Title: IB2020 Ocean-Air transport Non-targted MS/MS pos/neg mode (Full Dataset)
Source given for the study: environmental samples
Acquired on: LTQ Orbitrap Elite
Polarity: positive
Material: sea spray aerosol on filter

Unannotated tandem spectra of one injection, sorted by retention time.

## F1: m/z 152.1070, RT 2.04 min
152.107 100
124.076 1

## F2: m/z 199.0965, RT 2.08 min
199.098 100
193.063 3
181.133 3
181.086 33
163.075 32
153.091 8
153.054 7
139.075 20
139.038 6
135.080 18
121.064 4
105.033 5
99.044 60
95.049 6

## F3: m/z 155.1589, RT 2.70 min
155.159 100
141.037 1
137.059 1
121.098 78
109.065 2
95.049 1
93.066 2
92.060 29
91.054 17

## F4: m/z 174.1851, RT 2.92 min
174.185 100
118.122 1

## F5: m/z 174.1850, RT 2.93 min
174.185 100
118.122 1

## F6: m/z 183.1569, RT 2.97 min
183.159 7
165.146 100
165.091 4
165.055 2
149.096 1
137.096 2
137.060 2
123.080 4
123.044 1

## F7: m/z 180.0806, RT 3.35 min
180.157 5
180.137 12
180.101 13
180.080 100
179.154 3
179.071 1

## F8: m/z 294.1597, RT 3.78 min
294.160 100
240.149 1

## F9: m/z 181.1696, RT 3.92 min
181.170 100
181.090 27
181.077 35

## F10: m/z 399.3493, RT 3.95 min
381.151 5
381.113 9
281.098 5
182.190 100

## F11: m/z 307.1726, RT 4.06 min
307.173 83
275.147 1
186.140 7
185.136 100
153.110 1
105.033 1
85.084 1

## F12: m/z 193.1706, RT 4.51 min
193.169 100
175.111 1
175.075 1
165.127 1
165.091 1
151.112 1
151.075 1
151.050 1
147.116 1
147.080 1
137.107 1
133.101 1
133.064 1
94.028 1

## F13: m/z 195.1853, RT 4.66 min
195.185 100
177.127 1
177.091 2
177.055 1
167.106 1
165.088 1
153.091 1
149.096 2
135.117 1
135.080 2
121.101 1
107.085 1

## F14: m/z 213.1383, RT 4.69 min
213.139 100
195.137 1
195.102 2
185.096 1
185.059 1
177.091 1
171.117 1
171.081 1
167.107 1
157.101 1
157.064 1
153.091 1
149.132 1
139.075 1

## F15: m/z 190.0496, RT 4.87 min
190.050 100
146.060 2

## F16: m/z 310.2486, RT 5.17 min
293.222 100
292.227 4
292.156 6
292.062 3
279.101 9
278.110 3
204.080 4
197.165 18
180.138 35
169.097 52
157.097 23
137.132 26
117.090 4
114.091 31

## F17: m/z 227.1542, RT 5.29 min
227.154 100
199.111 1
199.074 1

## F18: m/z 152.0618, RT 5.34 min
152.062 100
150.047 1
146.068 1
145.065 2
127.055 1
103.054 1

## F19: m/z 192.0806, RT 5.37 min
192.081 100
169.065 18

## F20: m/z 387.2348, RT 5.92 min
387.235 100

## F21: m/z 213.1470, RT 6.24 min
213.146 100
185.096 1
185.060 1
157.101 1

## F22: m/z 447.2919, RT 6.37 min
447.298 100
401.254 1
121.064 1

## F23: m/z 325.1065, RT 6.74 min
325.104 55
307.185 5
307.133 5
307.097 7
297.112 6
289.180 4
283.097 3
279.102 4
265.086 4
215.997 25
201.054 30
171.065 3
151.039 100
95.086 3

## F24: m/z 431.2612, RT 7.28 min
431.261 100

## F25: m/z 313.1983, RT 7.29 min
313.198 100
295.166 1
295.136 1
295.096 1
285.147 1
285.113 1
281.079 1
271.096 1
267.174 1
267.137 1
267.102 1
253.121 1
253.087 1
189.090 1

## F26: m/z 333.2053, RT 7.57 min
333.203 100
315.194 8
315.158 2
301.141 3
297.184 2
287.199 9
287.164 2
275.163 2
273.185 2
273.148 4
269.190 3
241.196 2
181.122 2
167.106 2

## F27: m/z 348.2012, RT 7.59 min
113.059 100

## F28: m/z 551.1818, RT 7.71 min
539.842 38
533.359 100
389.830 39
349.163 60
337.164 38
335.184 38
321.169 82
302.783 38
209.080 55
177.090 40
163.074 40
156.925 39
145.840 42
71.946 38

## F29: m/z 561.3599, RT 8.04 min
561.360 100

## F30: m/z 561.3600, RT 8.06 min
561.360 100

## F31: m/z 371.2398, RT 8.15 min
371.239 13
371.203 100

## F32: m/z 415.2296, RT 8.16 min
289.067 100
189.113 66
125.096 72

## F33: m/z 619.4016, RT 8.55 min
619.401 100

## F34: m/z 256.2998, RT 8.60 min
256.300 100
240.096 2

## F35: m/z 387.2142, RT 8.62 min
387.216 100
369.246 2
369.206 2
355.189 1
351.231 1
325.178 1
249.109 2
229.101 2
189.113 1
154.123 1
125.096 2
109.101 1
107.086 1
95.086 1

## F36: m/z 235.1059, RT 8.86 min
235.106 100
152.042 2
151.039 49
111.053 19

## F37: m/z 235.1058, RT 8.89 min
235.106 100
217.195 1
152.042 1
151.039 45
111.053 17

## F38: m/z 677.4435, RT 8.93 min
677.443 100

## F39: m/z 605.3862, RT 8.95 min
605.386 100

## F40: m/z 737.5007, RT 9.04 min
737.500 100

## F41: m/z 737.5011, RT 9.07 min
737.663 3
737.612 4
737.500 100

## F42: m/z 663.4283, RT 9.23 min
663.427 100

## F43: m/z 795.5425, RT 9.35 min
795.542 100

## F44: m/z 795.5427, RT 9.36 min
795.542 100

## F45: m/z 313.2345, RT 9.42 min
313.234 100
313.102 74
313.003 22
312.086 10
311.997 2

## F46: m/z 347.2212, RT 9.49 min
347.218 100
329.246 9
329.209 44
311.200 21
287.200 32
285.185 4
271.169 18
247.169 6
231.138 6
217.122 6
193.122 8
149.096 5
125.096 8
107.085 7

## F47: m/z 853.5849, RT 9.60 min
853.584 100

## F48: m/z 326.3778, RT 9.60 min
326.377 100
186.221 1

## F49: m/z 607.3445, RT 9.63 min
607.341 100
327.218 1

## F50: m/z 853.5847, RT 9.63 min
853.584 100
315.924 1

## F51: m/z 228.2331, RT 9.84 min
228.232 100
210.185 1
175.148 1
102.091 1
88.075 2

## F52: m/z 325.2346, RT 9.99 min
325.236 100
307.261 2
307.206 1
297.220 1
275.201 1
149.133 1
147.117 1
135.117 1
123.116 1
121.101 1
109.101 2
95.085 2
83.086 1
81.069 1

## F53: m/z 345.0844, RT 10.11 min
345.085 100
327.269 1
327.232 1
327.197 1
303.037 1
285.186 1
248.155 1
149.132 1
135.117 1
121.101 1
109.101 1
106.086 1
95.085 1
88.075 1

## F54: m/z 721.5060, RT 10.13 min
721.505 100

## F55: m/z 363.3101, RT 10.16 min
89.059 100

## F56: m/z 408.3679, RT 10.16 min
408.363 100
402.674 5
366.097 6
350.063 9
341.248 5
279.258 4
253.309 4
241.055 4
158.114 4
88.888 4
87.122 4
82.949 4
71.923 4
68.019 4

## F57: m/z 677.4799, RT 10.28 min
677.479 100

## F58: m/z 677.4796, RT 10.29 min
677.480 100

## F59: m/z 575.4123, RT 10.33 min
575.412 100
575.289 16

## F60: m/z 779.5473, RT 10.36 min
779.547 100
184.073 3

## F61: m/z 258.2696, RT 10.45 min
258.269 100
242.036 1
238.041 1
228.056 1
222.045 1
214.041 2
190.040 1
88.075 1

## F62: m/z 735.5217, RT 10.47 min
735.521 100

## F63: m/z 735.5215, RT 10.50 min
735.521 100

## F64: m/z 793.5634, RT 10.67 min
793.563 100
511.740 1

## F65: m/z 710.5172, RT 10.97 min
665.452 7
609.396 47
608.386 7
553.333 100
552.329 64
551.331 4
532.120 4
521.281 5
497.271 86
496.268 68
495.264 14
444.333 4
440.203 9
355.068 22

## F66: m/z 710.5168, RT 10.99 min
609.396 36
608.394 9
553.333 100
552.329 56
551.328 10
497.270 92
496.268 88
495.266 19
441.208 11
440.204 10
355.070 7
230.877 5

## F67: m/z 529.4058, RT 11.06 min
529.412 100
511.395 2
477.409 1
473.280 22
417.218 35
361.156 5
285.122 1
267.114 6
211.047 5
178.117 1
149.092 1
134.978 1
109.105 1
95.088 1

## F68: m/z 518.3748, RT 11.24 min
518.370 31
473.317 26
417.254 80
361.192 100
305.132 4

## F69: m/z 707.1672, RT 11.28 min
707.167 100
533.375 8
519.358 5
423.197 8
255.935 3
211.093 3

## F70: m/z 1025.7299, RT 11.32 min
1025.728 100
790.462 2
743.587 1
674.748 2
654.605 1
501.490 1
451.742 1
334.303 2
324.359 1
293.900 2
143.816 1
116.939 1
87.956 1
64.013 1

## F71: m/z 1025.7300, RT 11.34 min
1025.730 100
812.732 2
689.566 2
667.380 2
606.246 2
545.474 2
447.753 2
381.776 2
347.750 2
179.213 2
125.037 2
103.882 2
95.117 2
75.995 2

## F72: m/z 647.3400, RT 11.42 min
647.340 100
545.356 1
528.391 1
527.389 4
475.341 1

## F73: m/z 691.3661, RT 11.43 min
691.366 100
572.419 1
571.417 4
519.363 1
505.351 1
503.369 1
489.350 1
435.234 2
336.882 1
311.756 1
225.109 1
211.094 1
195.099 1

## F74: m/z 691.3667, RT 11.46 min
691.357 100
653.860 1
620.463 1
618.821 1
571.412 3
540.672 1
461.448 1
435.233 1
356.657 1
288.194 1
152.124 1
124.056 1
99.984 1
74.988 1

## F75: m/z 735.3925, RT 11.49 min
735.394 100
714.891 3
710.165 3
633.991 3
598.339 3
563.388 9
533.378 5
507.364 12
313.276 3
311.294 6
284.266 3
283.262 12
230.111 3
127.111 3

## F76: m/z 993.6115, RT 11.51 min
993.611 100
881.466 3
824.522 3
681.379 9
563.689 3
536.322 6
535.325 11
481.275 18
401.216 3
339.311 3
324.139 4
313.234 8
201.111 4
78.111 4

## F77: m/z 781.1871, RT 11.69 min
781.187 100
607.885 3
572.181 4
479.960 4
315.243 3
259.116 3
240.124 3
233.931 3
177.207 3
159.862 3
60.975 3

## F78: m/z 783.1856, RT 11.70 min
783.184 100
714.321 6
674.630 5
652.595 6
574.133 6
563.186 5
525.118 6
517.218 6
237.193 6
227.200 6
207.021 6
183.931 5
183.073 6
120.873 6

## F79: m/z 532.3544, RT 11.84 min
505.134 3
498.299 3
487.293 10
449.242 4
431.675 3
431.234 49
393.182 3
375.172 100
366.184 3
319.106 8
315.700 3
305.092 3
294.073 3
104.982 3

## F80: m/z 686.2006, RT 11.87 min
431.086 15
361.025 100
360.028 52
359.027 82
357.067 28
356.069 19
355.070 26
301.057 16
299.060 17
241.092 20
239.094 47
225.042 24
167.055 36
91.057 48

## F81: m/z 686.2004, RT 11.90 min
361.026 98
360.028 61
359.027 100
357.066 22
356.069 19
355.071 29
299.062 28
241.093 15
240.094 20
239.094 48
225.043 31
169.052 14
167.055 43
91.057 48

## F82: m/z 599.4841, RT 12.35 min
576.752 18
417.372 21
375.321 100
333.273 86
291.228 85
265.765 21
249.182 91
239.294 19
151.876 21
149.994 24
142.938 33
127.127 19
120.895 20
51.028 21

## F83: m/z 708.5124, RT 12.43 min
607.388 32
551.327 100
495.265 99
480.426 4
465.539 4
462.374 4
439.201 5
359.882 4
351.090 4
282.773 4
267.171 4
233.161 4
220.943 4
118.079 4

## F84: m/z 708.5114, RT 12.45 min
663.444 5
607.389 32
551.327 100
507.046 4
495.264 97
458.165 3
439.201 10
401.809 4
309.832 3
280.754 4
219.231 4
210.159 3
119.882 6
112.066 3

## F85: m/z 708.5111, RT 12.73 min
705.927 4
610.968 3
607.389 34
564.562 4
551.328 100
511.306 3
496.856 3
495.265 93
439.202 7
303.085 3
194.844 3
166.967 3
152.022 4
93.933 3

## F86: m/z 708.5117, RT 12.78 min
682.019 5
650.105 4
607.391 34
551.327 91
513.414 4
495.265 100
439.202 9
343.409 4
305.250 4
222.280 4
161.072 4
149.993 5
112.886 4
75.001 4

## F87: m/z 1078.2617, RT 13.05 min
1078.262 100
1061.434 11
646.589 9
494.023 10
389.665 8
363.198 9
335.667 9
269.272 9
188.853 8
182.838 9
132.176 9
123.031 9

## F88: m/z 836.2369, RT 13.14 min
361.025 47
360.028 26
358.067 37
357.067 100
356.070 46
355.068 52
301.058 80
300.061 62
299.060 82
241.091 54
240.095 37
239.094 87
167.055 74
91.057 34

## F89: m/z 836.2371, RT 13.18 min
361.025 51
359.026 27
358.067 32
357.067 100
356.070 46
355.069 50
301.058 78
300.061 56
299.061 79
241.091 51
240.096 42
239.094 81
167.055 59
91.057 37

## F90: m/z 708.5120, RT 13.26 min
663.443 6
625.934 3
607.388 33
605.387 4
551.327 100
497.245 3
495.264 97
439.201 8
424.194 3
362.772 4
342.837 4
338.797 3
173.992 4
131.163 4

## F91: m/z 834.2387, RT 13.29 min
361.025 25
359.028 45
357.067 58
356.070 41
355.069 73
301.059 45
300.062 36
299.061 100
241.092 23
240.095 28
239.095 86
225.043 29
167.055 52
91.057 29
